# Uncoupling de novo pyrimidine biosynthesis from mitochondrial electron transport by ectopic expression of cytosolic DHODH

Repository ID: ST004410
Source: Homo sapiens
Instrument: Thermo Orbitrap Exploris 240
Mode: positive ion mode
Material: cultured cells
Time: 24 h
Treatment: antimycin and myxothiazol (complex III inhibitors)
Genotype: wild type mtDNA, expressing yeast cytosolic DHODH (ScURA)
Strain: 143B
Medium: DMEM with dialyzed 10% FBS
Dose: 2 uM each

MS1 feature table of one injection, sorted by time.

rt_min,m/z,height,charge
9.19,647.936,6.8e4,-
9.21,605.980,4.9e5,1
9.21,830.759,2.2e5,-
9.21,766.546,1.8e5,-
9.21,712.223,1.7e5,-
9.21,703.957,1.3e5,-
9.21,212.102,1.2e5,-
9.21,400.244,9.3e4,-
9.21,507.971,6.5e4,-
9.21,706.942,6.3e4,-
9.22,422.036,6.9e5,1
9.22,823.596,2.1e5,-
9.22,823.429,1.5e5,3
9.22,741.904,1.3e5,-
9.22,553.061,1.1e5,-
9.22,196.080,1.1e5,-
9.22,511.011,8.9e4,-
9.22,662.898,8.8e4,-
9.22,755.048,8.3e4,-
9.22,767.162,8.0e4,-
9.24,706.369,6.4e5,-
9.24,186.016,5.5e5,-
9.24,725.926,2.6e5,1
9.24,693.012,2.4e5,1
9.24,291.130,2.2e5,-
9.24,766.623,1.8e5,-
9.24,212.088,1.3e5,-
9.24,605.947,9.3e4,-
9.24,105.074,9.0e4,-
9.24,88.039,8.5e4,-
9.24,719.092,8.5e4,-
9.24,760.875,6.2e4,-
9.25,136.062,9.9e5,-
9.25,428.037,2.0e5,-
9.25,776.955,1.9e5,-
9.25,247.094,1.8e5,-
9.25,712.151,1.8e5,-
9.25,258.110,1.5e5,-
9.25,580.950,1.4e5,1
9.25,207.998,1.4e5,-
